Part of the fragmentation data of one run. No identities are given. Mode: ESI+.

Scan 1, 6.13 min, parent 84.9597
(56.965,999)
(71.952,148)
(84.960,178)

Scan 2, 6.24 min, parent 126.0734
(56.965,999)
(71.952,148)
(75.026,52)
(84.960,779)
(93.037,337)
(102.970,188)
(120.981,102)

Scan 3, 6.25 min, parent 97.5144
(55.935,196)
(56.965,999)
(72.937,157)
(90.948,76)

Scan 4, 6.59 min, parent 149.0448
(55.935,211)
(56.965,187)
(62.990,158)
(63.966,119)
(65.039,253)
(66.970,121)
(67.935,184)
(75.026,198)
(79.021,558)
(81.000,334)
(91.058,614)
(93.037,999)
(95.016,169)
(97.007,300)
(149.045,270)

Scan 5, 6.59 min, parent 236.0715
(52.076,49)
(55.935,153)
(56.965,999)
(73.991,94)
(82.971,56)
(83.958,57)
(84.099,58)
(85.951,69)
(174.185,64)
(189.913,64)
(231.995,431)
(236.072,77)

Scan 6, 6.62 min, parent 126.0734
(56.965,999)
(71.952,113)
(75.026,67)
(84.960,772)
(93.037,426)
(102.970,191)
(120.981,60)

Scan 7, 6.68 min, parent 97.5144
(55.935,173)
(56.965,999)
(72.937,164)
(90.948,50)

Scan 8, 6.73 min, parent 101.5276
(56.965,999)
(97.008,113)

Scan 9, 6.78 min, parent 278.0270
(55.935,42)
(56.965,999)
(231.995,458)
(236.072,144)
(250.006,480)
(255.011,121)
(273.022,64)

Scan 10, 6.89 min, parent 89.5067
(55.935,399)
(56.965,999)
(72.937,252)

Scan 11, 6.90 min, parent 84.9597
(56.965,999)
(71.952,133)
(84.960,181)

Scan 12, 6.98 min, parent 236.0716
(55.935,144)
(56.965,999)
(213.923,71)
(231.996,114)
(236.073,120)

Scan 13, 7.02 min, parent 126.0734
(56.965,999)
(71.952,141)
(84.960,749)
(93.037,95)
(102.970,231)
(120.981,106)

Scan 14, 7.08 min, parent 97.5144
(55.935,172)
(56.965,999)
(72.937,148)
(90.948,61)

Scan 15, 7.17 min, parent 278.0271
(56.965,999)
(73.991,96)
(231.995,463)
(236.072,97)
(250.006,395)
(255.011,96)

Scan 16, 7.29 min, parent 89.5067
(55.935,473)
(56.965,999)
(62.700,43)
(65.525,43)
(65.703,43)
(72.937,336)
(85.291,47)
(86.141,44)

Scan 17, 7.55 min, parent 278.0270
(56.965,999)
(231.995,366)
(236.071,79)
(250.006,339)

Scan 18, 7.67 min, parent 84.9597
(53.003,45)
(56.965,999)
(71.952,140)
(84.960,174)

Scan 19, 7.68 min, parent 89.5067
(55.935,341)
(56.965,999)
(72.937,308)

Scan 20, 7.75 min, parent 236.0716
(55.935,106)
(56.965,999)
(73.992,53)
(85.049,49)
(231.995,266)

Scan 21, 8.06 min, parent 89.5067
(55.935,417)
(56.965,999)
(57.935,45)
(72.937,310)

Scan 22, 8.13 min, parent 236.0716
(55.935,101)
(56.965,999)
(73.991,99)
(187.027,45)
(213.922,45)
(231.995,234)
(236.073,79)

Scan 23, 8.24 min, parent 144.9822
(56.965,367)
(58.065,42)
(62.929,999)
(71.952,47)
(84.960,291)
(88.076,133)
(97.008,228)
(102.970,48)
(120.981,50)
(121.966,446)
(122.019,160)

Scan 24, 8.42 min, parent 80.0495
(53.003,458)
(56.965,999)
(63.998,63)
(80.049,270)

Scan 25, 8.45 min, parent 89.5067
(55.935,476)
(56.965,999)
(57.225,41)
(60.292,45)
(72.937,223)
(74.420,43)

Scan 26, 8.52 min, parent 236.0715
(55.935,47)
(56.965,999)
(72.937,52)
(73.991,58)
(90.948,50)
(231.994,316)
(236.072,60)

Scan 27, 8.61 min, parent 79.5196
(53.003,309)
(56.965,999)
(63.998,55)

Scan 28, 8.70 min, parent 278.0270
(56.965,999)
(74.975,51)
(213.984,44)
(231.995,469)
(236.072,92)
(250.006,486)
(255.011,110)
(273.022,57)

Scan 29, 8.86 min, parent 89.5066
(55.935,366)
(56.965,999)
(57.935,68)
(72.937,284)

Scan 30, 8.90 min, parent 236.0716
(55.935,131)
(56.965,999)
(73.991,53)
(231.994,277)
(236.072,48)

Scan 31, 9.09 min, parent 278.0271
(56.965,999)
(73.991,75)
(231.995,433)
(236.072,123)
(250.006,420)
(255.011,90)

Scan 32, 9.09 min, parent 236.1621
(55.935,85)
(56.965,999)
(57.070,41)
(73.991,134)
(196.170,58)
(231.995,249)
(236.162,175)

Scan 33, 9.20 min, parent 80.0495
(51.400,48)
(53.003,488)
(54.615,54)
(55.827,50)
(56.965,999)
(67.714,59)
(80.049,236)

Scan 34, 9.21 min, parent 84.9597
(56.965,999)
(71.952,105)
(84.960,110)

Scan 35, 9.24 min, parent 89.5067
(55.935,363)
(56.965,999)
(57.935,81)
(72.937,127)

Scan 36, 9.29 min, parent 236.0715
(55.935,67)
(56.965,999)
(73.991,50)
(81.070,53)
(183.148,46)
(196.169,60)
(231.995,275)
(236.072,61)

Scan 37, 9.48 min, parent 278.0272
(56.965,999)
(91.921,98)
(91.927,54)
(231.995,346)
(236.072,58)
(250.005,442)
(255.010,119)

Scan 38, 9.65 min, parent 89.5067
(55.935,330)
(56.965,999)
(57.935,61)
(72.937,211)

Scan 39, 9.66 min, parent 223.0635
(51.940,174)
(55.935,95)
(56.965,81)
(61.011,351)
(62.990,434)
(77.006,65)
(79.021,336)
(81.000,180)
(91.057,999)
(93.037,144)
(96.995,102)
(108.907,73)
(132.959,97)
(169.035,93)
(200.972,136)
(207.034,78)
(223.064,983)

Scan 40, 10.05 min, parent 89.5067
(55.935,360)
(56.018,43)
(56.965,999)
(57.935,102)
(72.937,203)

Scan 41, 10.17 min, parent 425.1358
(56.965,268)
(71.073,63)
(86.096,81)
(343.194,106)
(425.136,999)

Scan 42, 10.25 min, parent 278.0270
(51.023,45)
(56.965,999)
(57.070,270)
(74.975,45)
(179.107,62)
(231.995,474)
(235.169,90)
(236.072,86)
(250.006,475)
(255.011,107)
(273.021,65)

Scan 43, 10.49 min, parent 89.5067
(55.935,461)
(56.965,999)
(57.935,295)
(72.937,299)

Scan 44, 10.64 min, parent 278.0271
(56.965,999)
(74.975,44)
(213.984,45)
(231.995,490)
(236.072,97)
(250.006,493)
(255.011,122)
(273.022,69)

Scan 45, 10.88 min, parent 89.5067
(55.935,569)
(56.965,999)
(57.935,472)
(72.937,355)

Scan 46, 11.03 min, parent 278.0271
(56.965,999)
(73.991,48)
(231.995,442)
(250.006,422)
(255.011,50)

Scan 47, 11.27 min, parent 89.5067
(55.935,440)
(56.965,999)
(57.935,449)
(69.102,42)
(72.937,217)

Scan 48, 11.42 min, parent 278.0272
(56.965,999)
(73.991,48)
(91.925,46)
(231.995,474)
(236.072,108)
(250.006,474)
(255.011,56)

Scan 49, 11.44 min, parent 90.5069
(55.935,273)
(56.965,999)
(57.935,801)
(59.931,291)
(72.937,81)

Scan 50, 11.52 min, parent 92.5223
(52.019,657)
(59.931,999)
(60.958,117)
(61.928,237)
(62.929,109)

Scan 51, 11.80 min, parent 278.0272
(56.965,999)
(73.991,111)
(91.925,41)
(231.995,463)
(236.071,59)
(250.006,417)

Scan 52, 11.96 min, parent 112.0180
(57.935,999)
(59.931,600)
(91.924,397)
(98.867,67)

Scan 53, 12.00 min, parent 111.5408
(56.692,50)
(57.935,999)
(59.930,411)
(65.400,43)
(67.108,44)
(82.978,42)
(85.728,62)

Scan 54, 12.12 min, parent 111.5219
(57.935,999)
(59.931,585)
(84.007,47)

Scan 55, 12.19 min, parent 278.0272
(56.965,999)
(73.991,50)
(231.995,397)
(236.072,111)
(250.006,455)
(255.011,117)
(273.022,61)

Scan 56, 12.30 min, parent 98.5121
(54.063,54)
(55.935,82)
(56.965,999)
(57.935,342)
(76.095,59)
(79.060,60)
(89.918,64)
(91.923,142)

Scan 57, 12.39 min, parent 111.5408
(57.935,999)
(59.930,382)
(60.854,44)
(78.043,51)

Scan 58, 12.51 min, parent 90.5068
(55.935,227)
(56.965,744)
(57.935,999)
(59.931,339)
(72.937,83)
(74.938,44)

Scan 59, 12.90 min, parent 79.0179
(53.003,999)
(55.018,88)
(56.893,54)
(56.965,227)
(63.998,110)
(67.354,48)
(67.907,48)
(69.290,46)
(79.021,204)

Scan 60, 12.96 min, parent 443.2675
(56.965,999)
(71.952,133)
(341.237,222)
(359.246,127)
(443.266,263)

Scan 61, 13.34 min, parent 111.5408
(57.935,999)
(59.931,440)
(74.937,67)

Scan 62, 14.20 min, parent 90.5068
(55.935,110)
(56.965,302)
(57.935,999)
(59.931,327)

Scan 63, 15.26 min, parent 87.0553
(53.017,54)
(70.065,999)

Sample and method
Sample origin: Homo sapiens
MS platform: Q Exactive
Study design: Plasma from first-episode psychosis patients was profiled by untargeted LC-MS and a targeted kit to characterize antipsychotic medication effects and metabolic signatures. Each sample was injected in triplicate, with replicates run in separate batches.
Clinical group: first episode psychosis
Material: plasma
Dataset: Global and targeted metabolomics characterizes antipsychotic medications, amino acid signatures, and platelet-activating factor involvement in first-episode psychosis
